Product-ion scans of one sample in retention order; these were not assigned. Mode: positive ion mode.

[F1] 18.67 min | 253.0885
[137.1304,7.5] [141.1612,3.7] [151.1176,3.9] [169.0776,8.0] [176.9703,4.3] [193.0155,16.3] [194.9551,19.3] [197.1656,10.4]
[207.1749,9.1] [209.1111,4.1] [210.9666,59.9] [217.1481,22.4] [235.1086,100.0] [236.2480,5.0]

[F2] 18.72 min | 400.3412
[85.0019,10.4] [199.0102,2.5] [239.1870,11.5] [255.1207,3.7] [256.1765,5.6] [283.2075,4.3] [299.1762,9.7] [300.1188,16.5]
[311.2795,4.8] [337.1938,6.7] [341.2470,100.0] [342.1458,6.6] [355.1731,13.4] [382.2576,3.3]

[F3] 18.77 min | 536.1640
[149.0446,65.9] [167.0551,12.0] [184.0726,5.5] [221.0837,13.9] [223.0629,11.6] [225.0426,5.8] [239.0946,5.8] [281.0508,81.9]
[299.0614,100.0] [326.9652,8.1] [341.0175,11.4] [344.9756,28.6] [359.0278,15.9] [415.0360,38.3]

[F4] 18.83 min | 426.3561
[247.2592,7.2] [255.0730,8.6] [265.2741,13.3] [269.1406,8.1] [283.2672,10.5] [297.2302,14.7] [311.2217,8.7] [325.2935,33.0]
[363.2244,8.6] [367.2720,53.1] [368.2567,6.1] [381.3070,98.7] [408.3019,13.5] [426.3503,100.0]

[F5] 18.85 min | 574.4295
[403.2793,4.7] [513.3436,2.2] [529.3831,11.0] [556.4512,15.2] [557.4196,100.0] [558.1973,3.1]

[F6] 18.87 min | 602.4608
[319.2985,2.5] [363.3471,5.3] [403.1958,14.6] [461.4582,2.3] [539.3506,3.3] [544.3409,21.2] [545.4188,3.2] [557.3852,100.0]
[558.3291,3.7] [584.4448,5.7] [585.3552,2.7]

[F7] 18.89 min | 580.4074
[184.1271,33.7] [364.3598,6.7] [439.4113,17.2] [482.5250,6.7] [499.3257,7.4] [517.4438,10.3] [520.4035,6.9] [522.4742,25.5]
[524.2978,4.5] [535.3710,100.0] [537.3519,4.4] [544.2634,5.5] [562.4698,30.1] [563.3495,8.0]

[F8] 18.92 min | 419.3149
[127.1069,56.4] [148.9701,5.3] [265.1113,13.8] [275.0693,100.0] [293.1786,52.3] [345.2851,5.4] [356.2060,11.0] [359.0863,10.9]
[363.2050,17.2] [374.2560,12.4] [375.3527,10.0] [387.3188,24.4] [401.2543,55.1] [402.1603,8.3]

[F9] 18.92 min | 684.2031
[104.1069,33.1] [149.0446,29.5] [221.0837,32.9] [225.0423,27.6] [239.0947,12.9] [281.0503,12.4] [285.0091,22.8] [299.0622,14.8]
[341.0174,65.8] [355.0691,62.6] [359.0278,100.0] [429.0877,28.1] [485.2627,51.8] [544.3353,12.8]

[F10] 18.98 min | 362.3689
[119.0854,59.3] [120.0888,50.1] [121.0920,8.6] [240.2683,10.4] [241.2716,26.0] [242.2749,11.7] [362.3687,100.0]

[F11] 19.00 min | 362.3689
[117.0564,2.4] [119.0557,44.0] [120.0568,30.5] [121.0386,3.6] [240.2291,46.3] [241.2328,100.0] [242.2319,26.9] [243.2449,6.3]

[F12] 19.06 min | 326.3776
[163.1052,8.3] [175.0593,14.6] [183.0742,7.4] [250.9216,99.2] [263.0240,6.5] [266.3055,7.3] [267.1174,79.8] [268.0923,13.4]
[281.1560,33.5] [284.1003,14.0] [285.0837,100.0] [298.3143,7.1] [308.2610,38.6] [309.2372,26.0]

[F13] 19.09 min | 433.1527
[210.9694,2.1] [215.0789,8.5] [223.0403,5.8] [244.9553,8.8] [271.2455,10.9] [279.0871,26.2] [320.9615,37.7] [322.9044,8.0]
[335.1831,87.0] [377.0706,100.0] [377.7886,7.0] [415.3021,4.5]

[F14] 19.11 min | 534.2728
[433.1505,100.0] [433.7669,5.5] [478.2276,23.8] [488.4492,2.8] [489.2324,12.4]

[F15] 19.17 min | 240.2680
[110.1299,4.8] [133.8595,6.3] [139.0703,3.7] [142.1566,3.9] [152.1424,6.3] [163.0547,4.9] [180.1426,9.8] [182.2026,4.9]
[195.0739,100.0] [198.1362,24.1] [204.1828,14.2] [212.2124,17.1] [222.2274,53.7] [223.1282,28.3]

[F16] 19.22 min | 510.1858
[92.9031,4.0] [104.1069,21.5] [112.8726,3.4] [133.0854,6.3] [184.0730,100.0] [223.0639,7.8] [224.0636,3.8] [225.0590,4.4]
[283.0477,6.4] [301.0604,6.1] [357.0656,6.7] [417.9167,4.2] [424.4057,3.7] [450.2395,3.9]

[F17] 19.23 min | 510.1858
[149.0090,4.2] [167.0029,3.5] [184.1186,5.5] [223.0122,4.1] [225.0711,5.1] [283.1243,2.7] [296.9914,5.1] [299.0206,8.6]
[371.0440,4.4] [372.1260,4.9] [373.0809,27.3] [447.1007,53.1] [464.9987,100.0] [492.4457,10.1]

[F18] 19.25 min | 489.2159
[117.0098,8.8] [147.0204,20.5] [165.0309,4.6] [175.0144,2.5] [241.0620,2.5] [321.0282,65.7] [347.0815,3.2] [377.0909,100.0]
[433.1529,62.4] [489.2151,86.8]

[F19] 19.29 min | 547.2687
[184.1282,4.1] [362.3384,7.4] [407.1655,5.2] [442.3408,6.9] [449.3104,9.0] [459.2636,4.9] [488.7004,4.4] [491.1666,6.8]
[502.3590,15.8] [504.9085,4.6] [511.1574,5.2] [528.6932,25.6] [529.3943,81.6] [530.4304,100.0]

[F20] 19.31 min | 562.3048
[390.3259,20.8] [433.1485,100.0] [463.0914,14.4] [475.3328,16.6] [481.2152,21.5] [499.4237,27.8] [502.1490,26.1] [503.3865,30.2]
[504.2788,15.9] [506.3667,23.9] [517.3666,50.3] [544.2959,93.0] [545.3378,32.1] [553.6469,12.8]

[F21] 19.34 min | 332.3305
[91.0450,14.2] [119.0354,70.9] [212.2574,100.0] [214.2118,17.2] [240.2613,74.1] [269.2031,5.5] [287.1741,12.8] [290.2910,3.6]
[314.2627,7.1] [315.2184,6.7]

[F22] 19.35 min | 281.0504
[105.0226,4.6] [111.1172,3.9] [123.1508,3.7] [171.1345,3.7] [179.1294,8.7] [183.1215,4.0] [221.0786,8.5] [223.2056,4.8]
[235.2566,7.9] [239.1221,4.7] [246.2685,12.3] [249.1673,6.3] [263.1896,100.0] [264.2058,38.8]

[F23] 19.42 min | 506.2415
[107.0857,2.2] [123.0805,2.7] [155.0103,2.9] [362.0547,2.2] [365.3041,100.0] [381.4316,2.4] [428.8651,2.0] [445.5059,2.2]
[446.2685,4.7] [447.2841,2.5]

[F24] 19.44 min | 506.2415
[155.0737,2.4] [273.2308,2.5] [365.2552,100.0] [419.3410,4.6] [425.2763,2.1] [433.2326,4.2] [443.2382,8.3] [445.9893,3.8]
[447.3051,4.0] [461.3157,27.4] [470.3981,2.5] [488.2413,24.2] [489.2122,52.4] [490.1100,2.6]

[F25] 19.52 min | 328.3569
[175.0939,5.2] [223.1114,5.2] [250.9421,20.5] [251.9887,11.4] [252.9377,34.2] [254.0896,3.3] [265.2626,9.3] [269.1519,11.0]
[283.0998,53.2] [287.0866,4.1] [293.2482,22.9] [310.1628,27.8] [311.1747,100.0] [312.0550,5.2]

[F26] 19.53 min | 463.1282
[93.0225,42.4] [116.0505,47.1] [189.8257,49.4] [276.8155,60.4] [289.3569,38.4] [297.1234,100.0] [306.6776,41.3] [311.3400,57.2]
[360.0286,59.4] [360.2082,45.9]

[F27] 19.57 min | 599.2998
[184.1453,14.9] [313.2225,24.4] [470.2794,100.0] [526.3729,59.9] [535.6769,9.0] [536.5560,25.4] [539.3783,9.9] [540.5063,8.0]
[553.4966,9.9] [554.5638,27.9] [568.9380,6.2] [571.0927,6.5] [581.3060,23.4] [582.5378,26.0]

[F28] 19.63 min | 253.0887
[123.1065,4.4] [135.1258,5.2] [137.1420,5.1] [169.0243,8.1] [177.1231,6.4] [193.0300,19.4] [195.0807,44.5] [197.2126,10.3]
[207.1441,14.7] [210.0371,4.7] [211.0388,73.5] [217.2057,24.5] [235.1951,100.0] [236.2658,4.3]

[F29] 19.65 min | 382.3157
[103.0303,100.0] [175.0450,59.5] [295.1707,2.2] [319.2197,2.0] [322.2297,6.4] [324.2176,2.3] [336.3948,3.9] [337.2107,21.6]
[338.3720,3.0] [340.1531,2.1] [346.3794,6.8] [364.3688,32.4] [365.2517,4.9]

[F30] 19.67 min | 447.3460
[99.1024,11.0] [141.0361,30.3] [149.0567,3.1] [289.0368,49.8] [307.1461,22.9] [343.0845,3.7] [384.3160,2.7] [389.2908,2.3]
[429.3177,7.1] [430.3764,7.4] [431.1008,100.0]

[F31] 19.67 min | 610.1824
[149.0447,16.0] [184.0730,2.9] [221.0838,28.0] [225.0421,2.9] [239.0945,14.0] [266.9985,6.0] [281.0510,14.2] [285.0093,30.3]
[299.0616,20.0] [344.9762,5.3] [355.0694,100.0] [400.9837,10.4] [415.0367,9.1] [418.9934,6.3]

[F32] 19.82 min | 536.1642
[147.0654,4.3] [149.0447,56.1] [167.0551,11.5] [221.0840,12.8] [223.0632,9.9] [225.0425,4.5] [239.0945,5.3] [281.0508,82.5]
[299.0615,100.0] [326.9646,5.8] [341.0176,10.9] [344.9757,22.9] [359.0281,14.5] [415.0361,47.3]

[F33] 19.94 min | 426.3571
[247.2242,7.6] [255.1915,9.4] [265.1786,21.2] [269.1862,9.6] [283.2817,13.2] [297.1177,13.0] [311.2255,7.6] [345.1875,6.4]
[363.2427,19.7] [366.1998,8.3] [367.2373,60.1] [381.2538,100.0] [408.2326,22.3] [409.2997,15.6]

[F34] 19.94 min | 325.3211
[95.0850,16.9] [97.1019,15.7] [105.0346,14.2] [109.1016,23.3] [123.1172,24.7] [137.1321,22.3] [161.1356,13.8] [185.8916,12.4]
[270.1578,14.8] [307.2078,15.8] [307.2617,15.5] [309.9612,14.8] [325.3224,100.0]

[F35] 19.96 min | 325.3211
[215.1035,4.1] [237.2029,6.8] [241.0847,5.3] [247.2310,6.0] [251.1311,6.4] [259.2250,7.5] [265.0675,6.0] [267.1649,7.8]
[269.1818,5.2] [279.2581,8.7] [280.3049,6.8] [289.3220,16.6] [307.2182,100.0] [308.2358,11.0]

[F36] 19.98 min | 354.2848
[103.0382,100.0] [175.0223,68.8] [266.9424,10.8] [309.1580,8.4] [336.2072,11.2] [337.1873,38.4]

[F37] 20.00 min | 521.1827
[169.1877,8.9] [184.0540,22.4] [445.2380,8.3] [457.5215,13.5] [458.2972,9.7] [461.2568,22.0] [463.4034,18.2] [475.3605,23.9]
[476.3087,43.0] [485.5453,14.6] [502.3989,77.9] [503.4382,100.0] [504.2744,26.7] [504.9776,8.2]

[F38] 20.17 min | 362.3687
[91.0541,0.7] [119.0855,33.2] [120.0888,26.9] [121.0921,4.4] [136.1119,0.8] [137.1155,0.7] [240.2684,4.2] [241.2717,11.2]
[242.2743,3.8] [243.2872,1.5] [244.2914,0.8] [362.3688,100.0]

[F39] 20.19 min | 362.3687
[91.0261,4.3] [119.0384,72.0] [120.0551,45.4] [240.2328,53.6] [241.2421,100.0] [242.2214,23.4] [243.2514,25.7]

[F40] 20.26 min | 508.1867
[149.0105,8.2] [167.1042,6.2] [223.0299,8.7] [297.1710,9.6] [367.3871,14.7] [371.1513,23.3] [421.3546,18.7] [445.1424,50.5]
[448.1118,5.5] [463.0925,100.0] [464.1566,5.4] [489.5185,11.4] [490.3647,39.0] [491.3254,7.5]

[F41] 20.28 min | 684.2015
[149.0447,33.8] [221.0840,30.9] [225.0427,24.4] [239.0938,17.7] [281.0503,10.6] [285.0092,27.0] [299.0620,13.6] [341.0175,67.6]
[355.0692,54.8] [359.0283,100.0] [400.9840,11.1] [418.9949,7.8] [429.0883,33.0] [569.4019,10.1]

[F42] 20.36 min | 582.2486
[147.0203,2.7] [244.9970,8.1] [321.0282,19.2] [377.0909,66.1] [433.1531,100.0]

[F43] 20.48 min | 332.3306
[119.0393,82.4] [136.1373,2.6] [169.0711,2.6] [212.2235,100.0] [212.9678,3.7] [227.1534,2.4] [251.1436,3.0] [269.2173,11.9]
[287.2407,23.5] [290.2415,11.7] [297.1010,4.7] [314.2750,7.6] [315.2607,11.3]

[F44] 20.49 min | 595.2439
[431.3112,59.7] [488.0563,44.8] [497.4689,44.9] [532.6272,31.3] [535.1819,36.3] [537.3659,28.3] [539.3895,26.3] [551.3203,24.5]
[559.4246,31.5] [574.0958,40.1] [576.7441,50.4] [577.5385,61.0] [578.3185,50.0] [586.5462,100.0]

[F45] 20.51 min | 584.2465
[147.0206,2.1] [244.9974,5.9] [321.0284,15.6] [377.0911,65.8] [378.0935,3.7] [379.0956,5.0] [433.1535,100.0] [434.1574,5.4]
[435.1598,10.1] [483.1275,2.4] [539.1874,2.7]

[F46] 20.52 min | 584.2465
[433.1704,100.0] [434.1471,7.8] [435.1904,12.1] [539.1701,21.5]

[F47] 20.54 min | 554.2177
[327.3113,3.2] [338.3438,2.1] [369.3839,2.1] [433.2646,10.5] [451.4655,2.8] [473.3869,3.5] [491.3862,12.0] [493.2006,2.8]
[494.2817,10.0] [509.3524,24.6] [510.3196,3.5] [518.3077,4.0] [536.6757,25.7] [537.2798,100.0]

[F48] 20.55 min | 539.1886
[147.0203,22.2] [149.0446,5.4] [165.0309,8.1] [241.0616,4.9] [283.0485,4.6] [300.0627,6.3] [301.0600,4.7] [302.0577,4.2]
[321.0282,78.6] [377.0910,100.0] [379.0966,7.6] [418.0346,4.9] [483.1269,14.0] [539.1873,10.5]

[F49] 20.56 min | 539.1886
[377.0602,100.0] [378.0011,8.9] [379.0612,7.2] [433.1272,56.4] [434.1149,2.8] [435.1194,6.6] [482.2154,2.1] [483.0918,46.3]
[506.0875,5.9] [522.0216,18.3]

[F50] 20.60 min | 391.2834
[113.0944,35.9] [148.9749,93.5] [167.0220,25.4] [260.9807,19.9] [279.1454,100.0] [332.9224,2.5] [346.3069,2.0] [373.2249,8.4]

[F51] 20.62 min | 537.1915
[147.0201,26.7] [149.0446,49.3] [281.0507,33.2] [282.0507,16.4] [283.0480,43.2] [299.0612,41.9] [300.0617,19.2] [301.0587,50.5]
[321.0279,68.7] [322.0316,51.4] [377.0906,59.6] [378.0938,100.0] [417.0341,44.3] [482.1328,19.9]

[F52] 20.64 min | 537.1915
[281.0387,7.2] [282.0876,4.4] [283.0247,8.7] [377.0801,65.6] [378.1066,100.0] [433.1653,21.5] [434.1755,83.2] [475.3618,2.3]
[481.1938,12.5] [482.1380,58.4] [493.3188,3.9] [504.4247,2.6] [505.1468,26.4] [521.0847,90.1]

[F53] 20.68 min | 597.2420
[356.2282,19.4] [433.1680,16.6] [454.3907,16.0] [475.3677,19.6] [515.3931,18.4] [533.5575,26.7] [534.4025,19.8] [537.6652,18.5]
[538.4830,15.2] [551.6270,33.2] [552.5245,33.1] [553.6440,15.7] [578.7076,29.2] [579.4558,100.0]

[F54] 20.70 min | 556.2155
[415.3289,31.2] [433.1607,15.4] [453.3710,5.7] [457.3978,5.2] [475.3121,11.4] [493.3943,30.6] [496.3232,10.5] [498.1290,7.4]
[510.4983,6.9] [511.4849,22.4] [537.6010,13.9] [538.2917,47.9] [539.3522,100.0] [547.4512,12.5]

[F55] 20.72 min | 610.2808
[149.0446,16.7] [167.0553,2.4] [221.0838,28.8] [239.0945,12.3] [266.9986,4.9] [281.0508,13.7] [285.0092,31.5] [299.0614,17.8]
[344.9761,4.9] [355.0693,100.0] [400.9835,11.9] [415.0357,8.7] [418.9944,5.9] [425.3234,3.3]

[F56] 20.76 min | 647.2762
[179.1330,16.6] [461.3233,18.3] [507.5414,29.1] [517.2726,27.5] [573.4159,100.0] [574.5447,31.6] [587.3857,40.4] [588.5638,25.9]
[589.4993,44.1] [602.5590,32.3] [603.4651,31.6] [628.7177,49.1] [629.4841,78.6] [630.3765,36.0]

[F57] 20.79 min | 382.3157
[103.0423,100.0] [119.0635,2.9] [175.0425,57.8] [220.0678,3.0] [294.3285,2.5] [322.1544,4.9] [323.3630,3.0] [326.2224,3.0]
[336.3506,4.3] [337.2780,33.5] [347.3214,4.3] [350.2664,3.5] [364.2574,36.9] [365.2425,20.6]

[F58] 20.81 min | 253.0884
[123.0993,6.8] [125.1052,5.7] [155.0126,6.6] [169.1048,12.2] [175.1075,5.6] [177.1026,6.1] [193.1384,16.3] [195.1375,36.2]
[197.1840,9.4] [207.1577,20.4] [211.1035,69.9] [217.2733,32.3] [235.1879,100.0] [236.1730,6.1]

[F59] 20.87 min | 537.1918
[147.0203,20.3] [149.0447,22.4] [184.0730,8.4] [281.0509,20.9] [282.0511,20.7] [299.0614,25.4] [300.0617,25.4] [321.0280,76.2]
[345.9761,6.4] [377.0909,100.0] [415.0364,6.4] [416.0364,19.0] [481.1300,14.1] [537.1917,8.9]

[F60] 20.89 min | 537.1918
[280.9640,4.2] [281.9797,5.7] [377.0542,100.0] [377.9459,3.1] [433.1490,62.6] [481.1426,45.6] [504.1063,16.1] [518.4134,3.3]
[520.0464,46.3]

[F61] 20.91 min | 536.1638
[104.1069,7.6] [149.0446,46.0] [167.0551,8.8] [184.0729,15.2] [221.0837,12.5] [223.0631,11.1] [239.0942,5.6] [281.0508,76.1]
[299.0614,100.0] [341.0176,11.3] [344.9756,12.8] [359.0279,15.7] [415.0361,59.3] [503.1060,9.8]

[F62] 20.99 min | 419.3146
[127.0289,61.8] [148.9824,8.9] [261.1380,5.4] [265.1768,15.4] [266.2520,44.2] [275.0840,100.0] [293.1324,42.9] [356.2111,10.5]
[359.2363,23.2] [363.2270,6.1] [374.2150,14.9] [383.2424,5.4] [401.2812,39.1] [402.2362,11.5]

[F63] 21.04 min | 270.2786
[128.0886,4.7] [158.1032,100.0] [185.0785,2.6] [192.1136,2.8] [194.1303,2.0] [211.1011,2.3] [224.1693,2.1] [228.2387,5.0]
[234.2068,13.9] [252.2049,50.2] [253.1913,27.0]

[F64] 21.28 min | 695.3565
[184.0389,51.1] [233.0070,22.4] [312.2030,26.4] [326.3918,40.5] [357.8523,39.6] [551.4907,74.0] [580.2969,23.2] [637.4188,33.6]
[640.1965,30.0] [663.4370,36.0] [676.7670,58.1] [677.6578,94.7] [678.5387,36.7] [685.8845,100.0]

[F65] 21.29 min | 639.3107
[337.0229,3.4] [338.0264,3.3] [339.0287,2.6] [393.0880,4.7] [394.0891,7.2] [395.0913,6.1] [470.1181,2.6] [471.1239,2.6]
[525.1752,2.3] [526.1823,16.7] [527.1849,34.8] [582.2451,21.3] [583.2479,100.0] [639.3104,11.9]

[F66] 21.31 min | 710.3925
[437.2646,22.7] [525.4338,56.2] [612.3987,26.0] [623.4424,24.1] [629.6300,37.1] [637.4427,100.0] [638.2377,26.1] [647.5393,27.6]
[650.2896,24.1] [651.3738,22.7] [665.5225,31.9] [666.5681,26.1] [692.4248,86.2] [693.5239,30.1]

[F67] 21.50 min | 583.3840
[147.1164,2.7] [163.1112,3.1] [219.1738,100.0] [337.0231,9.2] [338.0267,11.4] [339.0280,10.2] [393.0858,6.7] [394.0893,15.8]
[395.0908,18.4] [470.1192,5.9] [471.1223,12.4] [525.1679,2.6] [526.1821,14.3] [527.1850,69.1]

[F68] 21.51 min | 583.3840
[219.1548,100.0] [434.2020,2.9] [454.1118,2.1] [510.2957,2.3] [526.2409,17.1] [527.2067,71.0] [527.9045,4.1] [538.2486,2.1]

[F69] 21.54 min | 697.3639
[512.3139,4.4] [573.5254,5.1] [599.5500,19.3] [600.1721,3.5] [610.4483,2.6] [637.2881,100.0] [638.4121,5.3] [639.5695,6.9]
[652.6738,2.6] [659.4309,16.2] [662.3348,3.8] [679.4390,14.5] [680.5649,4.1] [697.3696,32.8]

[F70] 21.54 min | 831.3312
[116.9677,37.2] [184.0729,42.4] [195.0355,100.0] [202.9507,5.8] [207.9978,10.6] [264.3060,5.9] [315.2846,6.2] [469.0961,11.5]
[525.1583,12.5] [598.7018,6.5] [607.0157,5.7] [655.5082,6.7] [668.2711,6.0] [812.7594,6.1]

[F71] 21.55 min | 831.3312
[184.1105,2.8] [195.0204,100.0] [645.6401,10.1] [646.6677,19.1] [659.5304,5.3] [690.8368,4.1] [743.6248,5.6] [746.4525,3.7]
[772.4418,5.1] [785.5819,3.7] [787.7731,3.6] [795.6757,2.9] [812.7213,7.2] [813.6470,13.9]

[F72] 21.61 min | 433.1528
[215.1076,9.6] [223.0192,5.3] [244.9355,6.4] [271.1646,12.1] [279.0816,24.4] [289.0343,2.4] [318.9864,2.6] [320.9359,39.8]
[322.8976,13.8] [335.1175,100.0] [369.2075,2.0] [377.0638,74.4] [378.0384,3.1] [415.3556,7.4]

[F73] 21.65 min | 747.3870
[140.9429,9.1] [184.0730,100.0] [185.0782,13.2] [215.8173,8.9] [228.7517,10.1] [271.0725,9.3] [385.9773,8.8] [463.2200,50.4]
[465.2431,13.0] [469.1045,22.2] [478.4527,9.3] [659.2845,11.9] [662.2112,9.5] [662.2990,24.6]

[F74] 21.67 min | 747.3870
[184.1168,17.6] [463.2976,22.2] [562.4586,30.8] [604.5535,23.6] [606.6265,53.8] [649.6198,72.5] [659.3595,27.6] [662.4988,29.3]
[685.6499,16.7] [687.6033,39.3] [689.3866,22.8] [718.3882,17.6] [729.5194,100.0] [730.6244,50.9]

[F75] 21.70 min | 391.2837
[71.0870,12.5] [113.0751,40.4] [148.9998,99.9] [167.0086,23.1] [251.0537,17.1] [261.1413,18.8] [279.0948,100.0] [279.9472,2.4]
[346.3104,2.4] [373.3248,9.4] [374.3259,2.1]

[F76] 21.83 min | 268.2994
[58.0708,100.0] [150.0327,2.1] [166.0925,5.5] [170.0255,3.1] [181.0006,2.2] [196.1035,3.1] [232.1915,3.1] [250.1640,17.8]
[251.1885,4.4]

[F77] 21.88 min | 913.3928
[569.3723,16.5] [727.8660,18.6] [728.7151,50.8] [746.4001,22.0] [773.0890,29.4] [783.8467,21.6] [814.4730,15.8] [825.6733,21.6]
[826.6892,46.8] [828.5979,18.4] [850.6708,20.0] [853.9161,21.6] [895.3960,100.0] [896.3616,19.4]

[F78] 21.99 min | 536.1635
[147.0654,5.5] [149.0447,60.4] [167.0551,12.7] [184.0729,7.0] [221.0839,13.0] [223.0633,11.3] [239.0950,6.3] [281.0509,83.8]
[299.0615,100.0] [326.9651,8.0] [341.0176,11.8] [344.9759,25.8] [359.0280,15.8] [415.0362,41.5]

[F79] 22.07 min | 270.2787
[158.1538,24.3] [270.2790,100.0]

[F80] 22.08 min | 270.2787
[158.0891,100.0] [185.0583,2.8] [195.1162,3.7] [200.2224,2.2] [210.1336,2.5] [226.1512,2.9] [228.1397,3.2] [234.2335,3.7]
[235.1866,4.0] [252.2128,35.8] [253.1880,21.3]

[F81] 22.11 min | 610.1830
[149.0447,17.2] [184.0732,9.3] [221.0840,29.2] [225.0428,3.4] [239.0946,12.8] [266.9985,6.4] [281.0509,15.3] [285.0095,31.1]
[299.0616,19.4] [344.9765,4.2] [355.0695,100.0] [400.9843,11.8] [415.0367,9.8] [418.9948,6.8]

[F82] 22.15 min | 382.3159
[103.0593,100.0] [175.0558,45.6] [220.2537,2.7] [284.2335,3.6] [290.2270,4.2] [308.3296,2.2] [322.1719,2.0] [336.0599,3.3]
[337.1845,31.1] [340.2411,4.0] [346.2653,2.1] [364.3001,37.4] [365.3448,13.3]

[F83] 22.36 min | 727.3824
[219.1111,8.5] [231.1193,12.2] [415.1299,2.3] [607.5502,6.1] [629.6329,19.0] [651.5692,2.9] [667.3672,3.7] [669.3333,100.0]
[691.5958,3.1] [709.5731,9.7] [710.3900,2.7]

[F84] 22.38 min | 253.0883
[123.1127,5.0] [125.0656,4.9] [168.9794,5.0] [175.0628,4.2] [177.1593,4.5] [193.0189,12.3] [194.9925,28.1] [197.0822,7.0]
[207.2482,15.7] [210.9101,62.2] [211.8169,4.0] [217.2186,23.4] [235.1264,100.0] [235.9988,4.0]

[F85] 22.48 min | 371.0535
[106.0863,3.6] [116.9680,13.4] [159.0147,2.8] [192.8974,2.3] [195.0358,100.0] [268.9496,7.5] [285.0091,2.0] [310.9966,9.2]
[329.0071,11.3] [353.0434,3.8] [355.0696,2.7] [371.0544,5.7]

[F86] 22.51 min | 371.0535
[106.0913,7.7] [128.9688,24.5] [146.9764,20.7] [194.9664,22.7] [241.0457,32.8] [259.1425,74.9] [294.9861,11.3] [311.0428,12.0]
[312.9770,6.6] [325.3697,10.0] [326.2703,8.9] [328.9949,95.3] [353.2115,34.6] [355.0496,100.0]

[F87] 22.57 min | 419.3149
[85.1196,15.1] [127.0661,55.3] [149.0137,14.5] [167.0713,6.2] [265.2924,6.2] [275.0840,100.0] [293.1075,40.7] [307.2449,8.5]
[359.1212,7.5] [361.3136,4.4] [374.3593,17.9] [377.1618,5.7] [384.8427,4.5] [401.3785,36.5]

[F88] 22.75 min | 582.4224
[100.1125,6.9] [173.8020,4.8] [184.0730,8.2] [221.9305,5.2] [283.2623,10.4] [337.0215,21.8] [338.0267,19.9] [346.6761,5.7]
[365.1095,5.1] [393.0869,28.3] [394.0888,33.9] [470.1213,23.6] [525.1786,19.0] [526.1819,100.0]

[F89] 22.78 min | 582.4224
[371.1116,7.8] [433.2362,6.2] [441.3947,9.6] [501.5199,6.6] [519.4662,25.3] [522.4332,6.6] [524.4315,29.7] [525.2555,19.9]
[526.2148,100.0] [527.2125,11.2] [537.4226,19.6] [564.5054,22.4] [565.5503,13.7] [582.4213,17.6]

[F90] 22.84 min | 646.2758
[225.9920,50.6] [306.1174,14.1] [505.4629,24.4] [506.3903,64.2] [507.3932,11.7] [544.4185,7.1] [583.4546,5.9] [586.4909,6.1]
[601.4107,6.5] [602.5396,62.5] [627.6300,10.1] [628.4192,100.0] [629.4894,36.5] [637.6174,7.5]

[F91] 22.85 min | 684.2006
[149.0446,41.9] [167.0554,8.4] [221.0838,36.6] [225.0425,32.4] [239.0943,20.3] [281.0503,15.0] [285.0092,36.1] [299.0616,20.4]
[341.0173,61.5] [355.0691,27.1] [359.0276,100.0] [400.9847,13.6] [418.9936,7.4] [583.2509,9.9]

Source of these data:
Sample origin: Mus musculus
Instrument: LTQ Orbitrap Velos Pro
Material: lung
Time: 1 days
Method: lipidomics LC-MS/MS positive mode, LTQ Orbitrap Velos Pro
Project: Mouse lung lipidomics response to a wild type infectious clone of H7N9 Influenza virus and mutants
Repository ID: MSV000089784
